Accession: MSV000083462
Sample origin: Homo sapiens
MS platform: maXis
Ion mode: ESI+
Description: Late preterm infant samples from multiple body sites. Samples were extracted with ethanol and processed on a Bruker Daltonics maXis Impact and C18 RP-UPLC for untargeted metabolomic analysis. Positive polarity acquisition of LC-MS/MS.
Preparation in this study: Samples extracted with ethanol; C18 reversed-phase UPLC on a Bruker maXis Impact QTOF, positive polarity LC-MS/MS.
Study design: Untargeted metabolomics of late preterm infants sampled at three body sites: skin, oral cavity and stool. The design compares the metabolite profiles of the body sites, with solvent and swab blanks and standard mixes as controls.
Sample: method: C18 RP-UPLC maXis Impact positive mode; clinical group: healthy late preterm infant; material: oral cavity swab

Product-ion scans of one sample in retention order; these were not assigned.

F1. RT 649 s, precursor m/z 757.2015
m/z 108.086, height 0.39
m/z 117.092, height 1.00
m/z 175.133, height 0.74
m/z 186.125, height 0.51
m/z 233.175, height 0.46
m/z 380.245, height 0.49
m/z 389.252, height 0.44
m/z 409.268, height 0.65
m/z 438.289, height 0.69
m/z 447.293, height 0.69
m/z 467.310, height 0.85
m/z 496.333, height 0.61
m/z 505.329, height 0.67
m/z 525.353, height 0.55
m/z 563.377, height 0.79
m/z 621.421, height 0.46
m/z 679.459, height 0.51
m/z 737.502, height 0.61

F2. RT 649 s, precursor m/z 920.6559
m/z 99.080, height 0.21
m/z 115.076, height 0.36
m/z 117.091, height 1.00
m/z 157.105, height 0.28
m/z 157.123, height 0.46
m/z 175.133, height 0.64
m/z 186.124, height 0.41
m/z 215.149, height 0.20
m/z 233.174, height 0.49
m/z 389.248, height 0.33
m/z 447.292, height 0.50
m/z 505.336, height 0.41
m/z 563.375, height 0.34
m/z 621.418, height 0.39
m/z 679.460, height 0.38
m/z 737.505, height 0.38
m/z 795.548, height 0.33
m/z 853.583, height 0.27

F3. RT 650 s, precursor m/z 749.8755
m/z 87.044, height 0.40
m/z 99.081, height 0.43
m/z 108.087, height 0.69
m/z 115.076, height 0.50
m/z 117.091, height 1.00
m/z 137.107, height 0.65
m/z 157.123, height 0.47
m/z 166.129, height 0.36
m/z 175.134, height 0.72
m/z 186.126, height 0.22
m/z 233.175, height 0.51
m/z 389.250, height 0.20
m/z 447.289, height 0.26
m/z 505.334, height 0.23
m/z 563.377, height 0.19
m/z 621.419, height 0.23
m/z 679.461, height 0.19
m/z 737.503, height 0.25

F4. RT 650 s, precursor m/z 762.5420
m/z 99.081, height 0.46
m/z 117.091, height 0.83
m/z 157.122, height 0.51
m/z 175.132, height 0.54
m/z 186.124, height 0.51
m/z 233.175, height 0.61
m/z 380.245, height 0.56
m/z 389.252, height 0.57
m/z 409.269, height 0.70
m/z 438.288, height 0.92
m/z 447.293, height 0.72
m/z 467.309, height 0.98
m/z 496.332, height 0.94
m/z 554.371, height 0.51
m/z 563.375, height 0.54
m/z 621.420, height 0.61
m/z 679.461, height 0.78
m/z 737.498, height 1.00

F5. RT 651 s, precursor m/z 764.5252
m/z 117.091, height 0.15
m/z 175.133, height 0.14
m/z 380.248, height 0.07
m/z 389.253, height 0.09
m/z 409.266, height 0.16
m/z 438.288, height 0.08
m/z 447.292, height 0.11
m/z 467.310, height 0.11
m/z 467.811, height 0.08
m/z 496.331, height 0.12
m/z 505.335, height 0.11
m/z 525.351, height 0.10
m/z 554.373, height 0.07
m/z 563.373, height 0.11
m/z 621.419, height 0.08
m/z 679.456, height 0.14
m/z 737.501, height 0.13
m/z 764.528, height 1.00

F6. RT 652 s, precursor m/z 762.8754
m/z 117.091, height 1.00
m/z 175.133, height 0.76
m/z 186.124, height 0.47
m/z 380.248, height 0.49
m/z 389.253, height 0.56
m/z 409.266, height 0.79
m/z 438.290, height 0.64
m/z 447.294, height 0.77
m/z 467.308, height 0.59
m/z 496.331, height 0.81
m/z 496.831, height 0.42
m/z 505.336, height 0.78
m/z 525.350, height 0.63
m/z 554.371, height 0.55
m/z 563.380, height 0.49
m/z 621.415, height 0.69
m/z 679.457, height 0.59
m/z 737.499, height 0.90

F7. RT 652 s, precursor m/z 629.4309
m/z 87.044, height 0.09
m/z 99.081, height 0.08
m/z 117.091, height 0.17
m/z 174.073, height 0.12
m/z 175.069, height 0.07
m/z 175.132, height 0.11
m/z 203.093, height 0.11
m/z 232.115, height 0.10
m/z 380.244, height 0.09
m/z 389.251, height 0.14
m/z 409.266, height 0.08
m/z 438.288, height 0.10
m/z 447.293, height 0.14
m/z 505.335, height 0.14
m/z 563.373, height 0.12
m/z 621.418, height 0.17
m/z 622.422, height 0.07
m/z 629.431, height 1.00

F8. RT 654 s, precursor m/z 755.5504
m/z 117.092, height 1.00
m/z 157.122, height 0.44
m/z 175.133, height 0.73
m/z 233.174, height 0.40
m/z 380.248, height 0.50
m/z 389.253, height 0.52
m/z 409.268, height 0.60
m/z 438.289, height 0.73
m/z 447.291, height 0.67
m/z 467.311, height 0.59
m/z 496.331, height 0.61
m/z 496.831, height 0.40
m/z 505.334, height 0.48
m/z 525.355, height 0.55
m/z 554.375, height 0.39
m/z 563.379, height 0.41
m/z 621.419, height 0.44
m/z 737.504, height 0.39

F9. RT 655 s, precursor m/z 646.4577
m/z 99.080, height 0.53
m/z 115.075, height 0.50
m/z 117.091, height 0.89
m/z 174.072, height 0.56
m/z 175.133, height 0.50
m/z 203.096, height 0.47
m/z 231.942, height 0.74
m/z 232.113, height 0.46
m/z 337.103, height 0.50
m/z 380.246, height 0.48
m/z 389.249, height 0.89
m/z 409.266, height 0.82
m/z 438.290, height 0.69
m/z 447.292, height 1.00
m/z 467.309, height 0.57
m/z 505.333, height 0.98
m/z 563.377, height 0.60
m/z 621.422, height 0.90

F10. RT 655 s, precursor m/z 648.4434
m/z 115.076, height 0.05
m/z 117.091, height 0.08
m/z 156.991, height 0.05
m/z 174.072, height 0.06
m/z 203.093, height 0.05
m/z 213.930, height 0.05
m/z 231.942, height 0.09
m/z 337.105, height 0.23
m/z 380.247, height 0.05
m/z 389.253, height 0.09
m/z 409.266, height 0.08
m/z 438.288, height 0.08
m/z 447.292, height 0.12
m/z 496.329, height 0.06
m/z 505.334, height 0.07
m/z 563.376, height 0.08
m/z 621.419, height 0.10
m/z 648.443, height 1.00

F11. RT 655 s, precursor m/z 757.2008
m/z 117.091, height 1.00
m/z 157.123, height 0.53
m/z 175.134, height 0.94
m/z 186.124, height 0.54
m/z 233.175, height 0.76
m/z 389.252, height 0.61
m/z 409.269, height 0.93
m/z 438.288, height 0.90
m/z 438.788, height 0.50
m/z 447.293, height 0.88
m/z 467.309, height 0.92
m/z 496.333, height 0.73
m/z 505.334, height 0.77
m/z 525.351, height 0.60
m/z 563.377, height 0.70
m/z 621.422, height 0.57
m/z 679.458, height 0.59
m/z 737.504, height 0.62

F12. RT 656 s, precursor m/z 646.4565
m/z 117.091, height 0.66
m/z 174.072, height 0.31
m/z 175.133, height 0.41
m/z 186.124, height 0.33
m/z 203.094, height 0.33
m/z 231.940, height 0.32
m/z 232.113, height 0.34
m/z 337.107, height 0.40
m/z 380.247, height 0.34
m/z 389.252, height 0.59
m/z 409.267, height 0.53
m/z 438.289, height 0.51
m/z 447.295, height 1.00
m/z 467.308, height 0.38
m/z 496.327, height 0.35
m/z 505.333, height 0.56
m/z 563.378, height 0.62
m/z 621.415, height 0.67
